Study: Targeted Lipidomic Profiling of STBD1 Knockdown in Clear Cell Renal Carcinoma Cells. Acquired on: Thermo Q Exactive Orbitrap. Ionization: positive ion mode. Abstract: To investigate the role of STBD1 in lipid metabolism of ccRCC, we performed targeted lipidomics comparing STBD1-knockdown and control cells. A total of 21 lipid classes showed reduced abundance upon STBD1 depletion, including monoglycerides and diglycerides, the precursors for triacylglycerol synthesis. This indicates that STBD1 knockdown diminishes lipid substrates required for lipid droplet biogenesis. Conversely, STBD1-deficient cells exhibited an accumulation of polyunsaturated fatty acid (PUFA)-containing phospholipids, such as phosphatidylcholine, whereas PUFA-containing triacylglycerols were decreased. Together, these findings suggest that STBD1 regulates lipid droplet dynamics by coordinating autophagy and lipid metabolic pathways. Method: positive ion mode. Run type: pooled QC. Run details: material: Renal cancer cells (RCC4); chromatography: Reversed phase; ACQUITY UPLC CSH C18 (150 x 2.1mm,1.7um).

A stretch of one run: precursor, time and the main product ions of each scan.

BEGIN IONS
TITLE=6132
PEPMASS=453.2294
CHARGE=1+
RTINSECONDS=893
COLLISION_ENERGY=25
102.1282 100
156.1057 2
211.2463 2
152.9388 2
95.0856 2
92.0022 2
129.8330 2
END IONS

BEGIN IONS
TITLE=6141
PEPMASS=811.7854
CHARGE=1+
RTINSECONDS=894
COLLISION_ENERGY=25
811.7852 100
580.1256 7
184.0749 4
146.9817 3
263.3236 2
734.2296 2
627.6897 2
END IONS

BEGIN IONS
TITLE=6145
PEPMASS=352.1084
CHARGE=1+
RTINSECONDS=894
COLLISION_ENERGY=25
102.1282 100
97.4845 7
138.2102 3
207.7374 2
END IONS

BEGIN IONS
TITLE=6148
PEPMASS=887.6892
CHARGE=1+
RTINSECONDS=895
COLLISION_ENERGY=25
887.6897 100
184.0733 14
838.5861 8
289.8122 7
189.9397 7
END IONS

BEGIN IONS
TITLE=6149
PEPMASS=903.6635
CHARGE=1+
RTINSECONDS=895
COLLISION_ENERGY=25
903.6596 100
184.0734 58
185.0771 13
186.0784 11
185.9904 8
167.9793 8
707.9359 7
82.0028 7
END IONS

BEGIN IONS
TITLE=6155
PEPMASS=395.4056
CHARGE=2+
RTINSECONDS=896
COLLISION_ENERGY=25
395.4056 100
386.8916 98
387.3931 36
337.8492 13
97.4814 12
97.4873 4
732.7397 3
522.5972 3
565.6339 3
338.3473 3
619.3422 3
628.4226 3
216.5724 3
123.0920 3
381.5325 3
300.8887 3
177.2426 3
89.2968 3
401.5124 2
203.3144 2
105.9428 2
372.8721 2
274.9303 2
267.2955 2
263.5669 2
109.1013 2
349.5457 2
116.4113 2
END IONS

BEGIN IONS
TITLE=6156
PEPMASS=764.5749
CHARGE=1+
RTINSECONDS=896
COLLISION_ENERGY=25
102.1282 100
493.4259 3
706.3925 2
465.3961 2
469.1971 2
185.0063 1
END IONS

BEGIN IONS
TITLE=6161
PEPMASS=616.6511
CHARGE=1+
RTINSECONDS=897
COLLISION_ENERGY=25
548.6138 100
97.4809 9
432.9044 4
101.9661 3
97.4868 3
END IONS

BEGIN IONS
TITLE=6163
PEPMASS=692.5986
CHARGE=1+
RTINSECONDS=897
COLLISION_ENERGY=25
580.3420 100
577.5213 74
226.9515 64
580.2569 59
78.0295 47
216.9227 43
323.6554 43
441.7605 42
692.5974 42
145.0805 37
END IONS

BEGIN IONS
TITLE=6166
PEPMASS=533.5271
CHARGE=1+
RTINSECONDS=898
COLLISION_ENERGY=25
533.5270 100
533.3580 1
END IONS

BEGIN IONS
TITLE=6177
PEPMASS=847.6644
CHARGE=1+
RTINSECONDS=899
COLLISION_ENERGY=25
675.5181 100
617.4744 46
391.2811 42
419.3116 40
545.4537 39
703.5457 36
491.3335 24
523.4669 23
573.4874 20
689.5315 19
645.5057 18
295.1160 17
184.0730 17
801.6536 14
168.0857 14
79.0985 14
567.3079 13
153.0517 13
END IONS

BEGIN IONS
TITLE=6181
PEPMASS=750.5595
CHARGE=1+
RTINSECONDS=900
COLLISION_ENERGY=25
88.1127 100
216.9230 4
319.8768 3
547.0208 3
END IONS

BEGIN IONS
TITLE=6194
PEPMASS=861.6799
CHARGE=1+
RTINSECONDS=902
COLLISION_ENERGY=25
689.5286 100
815.6621 45
559.4677 36
603.4625 35
645.5077 31
492.8955 30
705.5184 30
459.5341 26
419.3120 26
234.2176 23
END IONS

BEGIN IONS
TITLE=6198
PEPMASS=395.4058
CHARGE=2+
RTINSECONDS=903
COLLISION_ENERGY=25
386.8918 100
395.4055 97
387.3928 23
337.8496 7
732.7428 6
97.4814 5
522.5979 4
123.0918 3
243.5606 3
372.8787 3
272.1418 2
758.8281 2
166.6272 2
87.2523 2
82.6513 2
92.0634 2
169.0871 2
END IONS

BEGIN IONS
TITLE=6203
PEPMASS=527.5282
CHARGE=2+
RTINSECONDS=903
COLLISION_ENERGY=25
527.5281 100
322.3107 76
732.7474 23
97.4813 10
89.0603 9
519.0124 8
328.2042 6
386.8937 6
522.5964 6
927.7686 6
565.6382 6
519.5125 6
733.7455 6
789.7982 6
547.2973 5
781.2838 5
158.1549 5
207.2703 5
327.2045 5
137.5790 5
114.8689 5
105.4234 5
97.4870 4
79.0810 4
END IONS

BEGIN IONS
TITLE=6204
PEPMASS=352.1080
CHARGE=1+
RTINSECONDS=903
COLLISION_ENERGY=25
102.1282 100
84.0925 5
90.9776 5
END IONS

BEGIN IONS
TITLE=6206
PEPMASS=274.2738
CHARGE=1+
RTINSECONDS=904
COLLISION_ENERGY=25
274.2742 100
96.9451 2
END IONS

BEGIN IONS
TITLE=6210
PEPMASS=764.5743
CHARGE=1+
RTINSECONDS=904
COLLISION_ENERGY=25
102.1283 100
493.4243 4
297.2386 2
81.0702 1
646.0090 1
179.7839 1
145.0374 1
END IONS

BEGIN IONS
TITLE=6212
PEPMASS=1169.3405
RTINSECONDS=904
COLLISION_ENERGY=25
237.7431 100
690.8298 95
438.1288 86
106.0257 85
648.8342 83
459.9262 81
195.9302 80
END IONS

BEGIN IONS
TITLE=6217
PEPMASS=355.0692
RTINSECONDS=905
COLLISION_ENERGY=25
355.0703 100
285.0094 98
91.0580 69
114.0738 9
303.0208 9
268.9765 8
266.9995 5
END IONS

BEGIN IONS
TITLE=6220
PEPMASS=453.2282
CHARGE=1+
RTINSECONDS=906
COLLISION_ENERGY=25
102.1283 100
97.4803 17
409.3084 4
229.9472 3
307.4145 3
184.4376 3
END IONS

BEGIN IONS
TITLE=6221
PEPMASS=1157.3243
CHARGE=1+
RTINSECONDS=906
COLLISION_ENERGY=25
229.9845 100
772.9932 78
335.9766 78
295.1457 76
371.9747 69
451.6865 65
112.8625 65
END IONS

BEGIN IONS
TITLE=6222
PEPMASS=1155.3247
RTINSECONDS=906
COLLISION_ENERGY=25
693.4342 100
1036.7578 98
450.8002 94
537.4858 79
END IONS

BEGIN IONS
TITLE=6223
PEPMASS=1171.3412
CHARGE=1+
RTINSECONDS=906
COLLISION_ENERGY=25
230.0286 100
851.8090 89
692.8220 87
904.2926 87
907.4174 86
194.0750 84
199.1559 79
106.9886 73
END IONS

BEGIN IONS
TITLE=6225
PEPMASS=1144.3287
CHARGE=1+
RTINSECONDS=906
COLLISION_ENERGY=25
299.0616 100
239.0952 98
355.0696 75
227.7920 62
117.9039 54
155.0172 52
END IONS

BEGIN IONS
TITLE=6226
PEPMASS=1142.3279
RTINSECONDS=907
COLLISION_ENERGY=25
239.0953 100
355.0706 70
359.0279 68
299.0614 53
859.4088 49
406.8282 47
1120.7172 47
201.9507 47
373.0776 46
96.9389 39
END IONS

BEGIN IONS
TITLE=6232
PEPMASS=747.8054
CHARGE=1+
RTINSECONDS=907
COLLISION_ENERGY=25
747.8069 100
226.2166 33
522.5979 22
83.0896 6
83.0841 1
186.9553 1
184.0732 1
548.6137 1
END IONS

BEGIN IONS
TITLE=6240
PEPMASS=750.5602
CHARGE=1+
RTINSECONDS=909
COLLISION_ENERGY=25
88.1127 100
580.3551 7
580.2735 4
269.7992 3
401.1777 3
END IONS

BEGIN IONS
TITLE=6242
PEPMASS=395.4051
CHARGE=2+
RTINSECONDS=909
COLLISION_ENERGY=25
386.8921 100
395.4050 95
387.3940 26
337.8502 11
732.7421 5
97.4845 5
338.3501 4
358.3615 4
170.2097 3
715.7154 3
123.0914 3
522.5948 3
99.5009 3
189.4852 3
274.7893 2
147.2915 2
78.8037 2
END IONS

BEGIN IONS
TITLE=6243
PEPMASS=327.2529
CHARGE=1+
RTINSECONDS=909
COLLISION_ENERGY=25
327.2523 100
127.1119 76
89.0603 67
109.1016 49
271.2256 45
95.0863 44
81.0705 38
170.2078 31
217.1953 31
78.9918 23
246.8877 22
END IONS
